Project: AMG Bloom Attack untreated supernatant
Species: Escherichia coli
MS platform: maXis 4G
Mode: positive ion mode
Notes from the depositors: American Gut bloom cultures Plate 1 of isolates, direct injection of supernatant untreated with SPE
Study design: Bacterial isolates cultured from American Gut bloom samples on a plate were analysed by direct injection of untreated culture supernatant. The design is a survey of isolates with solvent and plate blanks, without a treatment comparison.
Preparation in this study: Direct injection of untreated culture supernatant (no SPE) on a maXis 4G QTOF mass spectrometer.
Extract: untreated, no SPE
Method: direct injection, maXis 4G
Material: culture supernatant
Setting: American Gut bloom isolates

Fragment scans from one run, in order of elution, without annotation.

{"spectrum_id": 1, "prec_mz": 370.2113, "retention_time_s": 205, "masses": [86.0965, 160.0518, 178.0624, 183.1512, 188.0462, 198.0776, 206.0582, 207.0590, 211.1411, 229.1607, 242.1452, 260.9374, 273.1367, 274.1344, 301.1300, 302.1285, 303.3254, 328.9970], "heights": [28, 28, 73, 34, 27, 16, 46, 15, 54, 46, 14, 16, 91, 22, 100, 26, 16, 15]}

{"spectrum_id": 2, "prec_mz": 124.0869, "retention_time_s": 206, "masses": [106.0707, 124.0860], "heights": [23, 100]}

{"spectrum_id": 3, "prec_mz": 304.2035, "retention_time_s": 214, "masses": [98.0647, 134.1031, 137.0763, 141.0570, 148.0889, 176.0616, 197.0699, 200.1078, 205.0877, 208.1432, 218.1356, 233.1194, 234.1036, 248.1421, 255.9538, 261.1454, 276.2020, 304.2048], "heights": [5, 7, 10, 8, 11, 7, 12, 6, 5, 8, 6, 9, 6, 6, 6, 13, 5, 100]}

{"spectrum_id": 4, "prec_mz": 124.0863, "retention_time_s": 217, "masses": [83.0630, 84.9600, 102.9723, 104.0572, 106.0744, 107.0474, 124.0885], "heights": [4, 4, 4, 4, 15, 4, 100]}

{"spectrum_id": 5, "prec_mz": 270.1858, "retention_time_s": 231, "masses": [86.0997, 106.0658, 121.0923, 137.1084, 159.0694, 172.0763, 173.0839, 175.0473, 179.0088, 201.0381, 205.0076, 210.1046, 217.2161, 227.2572, 228.1954, 253.2223, 255.2343, 270.1872], "heights": [9, 13, 7, 8, 26, 34, 19, 12, 11, 12, 7, 9, 8, 11, 10, 8, 9, 100]}

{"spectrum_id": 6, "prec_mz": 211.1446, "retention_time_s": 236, "masses": [74.9289, 82.0238, 84.9663, 86.0976, 109.0988, 114.0802, 115.9485, 122.0839, 125.9886, 137.1019, 150.9939, 154.9934, 156.1497, 168.1454, 170.1168, 181.1076, 183.1185, 211.1459], "heights": [5, 5, 10, 9, 6, 5, 4, 5, 5, 5, 5, 5, 5, 5, 6, 8, 7, 100]}

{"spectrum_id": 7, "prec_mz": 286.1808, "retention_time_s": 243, "masses": [81.0422, 107.9669, 111.0739, 116.0725, 118.0665, 142.1189, 159.0658, 173.0855, 175.0470, 183.0673, 184.0770, 198.0884, 210.1079, 212.1132, 227.1310, 240.9057, 259.9514, 286.1826], "heights": [2, 3, 3, 3, 4, 2, 3, 3, 3, 11, 7, 5, 2, 3, 5, 2, 2, 100]}

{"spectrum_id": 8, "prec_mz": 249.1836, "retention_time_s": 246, "masses": [84.0623, 121.0739, 124.0857, 150.0548, 153.9762, 162.0017, 162.9096, 178.1034, 180.0258, 190.1231, 195.0149, 202.0769, 216.0264, 225.0329, 235.0110, 245.0922, 249.1862], "heights": [8, 12, 7, 15, 7, 8, 9, 11, 12, 9, 8, 6, 7, 9, 7, 17, 100]}

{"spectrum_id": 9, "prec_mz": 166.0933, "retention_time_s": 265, "masses": [83.0590, 84.9572, 86.0071, 86.0980, 107.0523, 112.0399, 120.0788, 121.0713, 124.0870, 125.0774, 131.0023, 143.0015, 143.9910, 148.0761, 149.0982, 150.0070, 156.0404, 166.0929], "heights": [7, 45, 11, 9, 9, 11, 43, 5, 100, 13, 5, 7, 7, 9, 7, 5, 11, 90]}

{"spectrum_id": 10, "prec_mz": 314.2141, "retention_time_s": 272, "masses": [98.0614, 146.0549, 149.0576, 158.0575, 160.0750, 172.0758, 175.0666, 185.0399, 188.0745, 190.9649, 197.1341, 200.1025, 216.1026, 245.0840, 277.0551, 291.0096, 296.3338, 314.2149], "heights": [9, 6, 13, 8, 11, 8, 12, 6, 8, 11, 6, 6, 7, 8, 6, 8, 10, 100]}

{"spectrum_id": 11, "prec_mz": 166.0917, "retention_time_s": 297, "masses": [84.0540, 84.9581, 98.0198, 103.0579, 120.0784, 120.9732, 123.0246, 124.0631, 124.0878, 125.0854, 125.9879, 127.0536, 134.0141, 143.9959, 147.9507, 150.0630, 164.0306, 166.0933], "heights": [7, 15, 9, 23, 95, 13, 11, 17, 65, 13, 8, 9, 8, 9, 8, 10, 8, 100]}

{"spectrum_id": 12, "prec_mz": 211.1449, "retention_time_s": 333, "masses": [82.0231, 86.0984, 98.0635, 126.0658, 129.9881, 138.1304, 151.0374, 164.9289, 167.0581, 168.0771, 168.9258, 183.1469, 211.1457], "heights": [3, 33, 6, 3, 6, 4, 3, 3, 4, 8, 3, 6, 100]}

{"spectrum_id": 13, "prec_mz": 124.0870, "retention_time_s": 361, "masses": [83.0557, 124.0871], "heights": [3, 100]}

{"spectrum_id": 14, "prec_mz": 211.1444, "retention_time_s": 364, "masses": [86.0943, 98.0620, 100.0640, 105.0731, 113.0598, 154.0772, 165.0545, 171.0646, 183.1424, 194.1080, 211.1465], "heights": [28, 14, 9, 12, 12, 10, 8, 9, 4, 8, 100]}

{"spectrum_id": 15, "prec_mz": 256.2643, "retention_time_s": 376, "masses": [80.9456, 82.9398, 140.9040, 156.1049, 165.0386, 168.0419, 185.1069, 195.1009, 199.0739, 200.1044, 201.1857, 210.0944, 214.2090, 216.2151, 220.9436, 221.1364, 253.9462, 256.2654], "heights": [20, 11, 14, 8, 6, 8, 12, 12, 7, 6, 6, 10, 6, 7, 7, 13, 8, 100]}

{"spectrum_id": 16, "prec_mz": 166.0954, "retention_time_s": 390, "masses": [80.9490, 84.9585, 103.0504, 107.0583, 120.0796, 121.0844, 123.0851, 124.0853, 125.0699, 125.0825, 131.0296, 131.0494, 148.0419, 148.0875, 149.0845, 162.0087, 166.0967], "heights": [5, 8, 12, 8, 98, 6, 5, 42, 19, 19, 6, 5, 6, 12, 6, 5, 100]}

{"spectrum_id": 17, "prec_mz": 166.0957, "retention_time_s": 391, "masses": [84.9594, 107.0556, 120.0805, 121.0791, 123.0604, 124.0389, 124.0858, 125.0756, 126.0641, 131.0507, 139.0924, 147.0962, 150.0634, 151.0603, 166.0966], "heights": [6, 8, 53, 7, 6, 5, 100, 24, 7, 8, 8, 5, 10, 10, 76]}

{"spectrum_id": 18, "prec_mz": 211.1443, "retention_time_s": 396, "masses": [86.0959, 97.1006, 114.0891, 138.0831, 138.1319, 141.1013, 151.0803, 164.9230, 166.1196, 183.1637, 185.1637, 211.1418], "heights": [24, 8, 9, 8, 7, 7, 12, 7, 8, 9, 9, 100]}

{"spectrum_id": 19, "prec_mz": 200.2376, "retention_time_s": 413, "masses": [80.9471, 96.9301, 123.0817, 160.9593, 177.9820, 182.9946, 185.0793, 200.2388], "heights": [7, 6, 12, 6, 6, 4, 10, 100]}

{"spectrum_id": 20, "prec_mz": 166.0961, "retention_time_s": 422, "masses": [83.0615, 95.0465, 107.0623, 108.0439, 120.0811, 121.0832, 124.0875, 125.0680, 125.0864, 128.0595, 148.0823, 166.0990], "heights": [5, 3, 12, 5, 69, 9, 100, 6, 16, 5, 4, 51]}

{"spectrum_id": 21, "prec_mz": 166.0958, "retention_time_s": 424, "masses": [96.0452, 111.0581, 120.0806, 122.0452, 123.9595, 124.0872, 125.0380, 139.0845, 148.0891, 149.0907, 155.0776, 166.0970], "heights": [4, 6, 29, 8, 4, 100, 3, 6, 7, 4, 3, 96]}

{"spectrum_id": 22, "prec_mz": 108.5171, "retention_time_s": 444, "masses": [86.0004, 93.0558, 95.5126, 97.0047, 98.5091, 108.5183], "heights": [60, 35, 62, 100, 44, 44]}

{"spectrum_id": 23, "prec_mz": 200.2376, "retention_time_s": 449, "masses": [80.9477, 82.9432, 96.9404, 102.9504, 118.0082, 155.9730, 158.0440, 161.0809, 169.9346, 171.9704, 181.1546, 186.1106, 200.2396], "heights": [7, 12, 7, 5, 7, 6, 5, 6, 4, 5, 5, 5, 100]}

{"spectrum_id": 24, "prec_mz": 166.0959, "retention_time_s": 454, "masses": [83.0600, 85.0406, 89.0607, 93.0691, 107.0488, 107.0612, 107.9676, 108.0756, 120.0809, 121.0856, 124.0873, 125.0767, 131.0544, 139.1177, 148.0901, 149.0858, 149.1093, 166.0970], "heights": [3, 4, 3, 3, 3, 3, 3, 2, 27, 2, 60, 4, 2, 7, 9, 5, 3, 100]}

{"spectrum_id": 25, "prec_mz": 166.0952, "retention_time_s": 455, "masses": [79.0552, 83.0608, 84.0460, 107.0572, 109.0853, 120.0534, 120.0779, 121.0841, 124.0872, 125.0810, 131.0547, 150.0747, 166.0973], "heights": [4, 7, 3, 9, 5, 3, 13, 4, 39, 17, 3, 3, 100]}

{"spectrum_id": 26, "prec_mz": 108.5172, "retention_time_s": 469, "masses": [108.0521, 108.0801, 108.1234], "heights": [100, 49, 100]}

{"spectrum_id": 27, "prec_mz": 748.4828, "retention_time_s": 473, "masses": [124.9365, 167.9816, 182.9759, 185.9898, 197.0140, 286.9007, 301.2135, 313.2202, 427.2183, 428.2295, 449.1855, 449.2126, 492.2392, 577.5182, 578.5334, 605.5517, 744.4769, 748.4843], "heights": [14, 9, 5, 6, 4, 4, 8, 4, 15, 5, 6, 9, 7, 70, 13, 5, 5, 100]}

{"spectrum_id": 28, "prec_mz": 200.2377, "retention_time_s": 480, "masses": [80.0508, 80.9510, 137.9696, 143.9694, 153.0772, 156.9725, 177.9509, 185.1006, 200.2392], "heights": [3, 6, 7, 6, 6, 5, 7, 8, 100]}

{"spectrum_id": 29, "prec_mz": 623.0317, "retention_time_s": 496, "masses": [227.9244, 243.9396, 244.9258, 245.9351, 246.9196, 247.9327, 287.9496, 289.9439, 311.9487, 331.9498, 393.9699, 413.9818, 455.9835, 475.9906, 477.9838, 540.0051, 558.0196, 623.0324], "heights": [20, 53, 24, 55, 29, 33, 25, 20, 20, 23, 33, 34, 24, 34, 21, 62, 32, 100]}

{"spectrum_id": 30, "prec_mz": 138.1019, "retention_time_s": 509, "masses": [80.9472, 83.0610, 92.0502, 93.0441, 95.0764, 96.0350, 96.9348, 111.0536, 116.9698, 138.1055], "heights": [7, 9, 4, 8, 8, 7, 5, 6, 8, 100]}
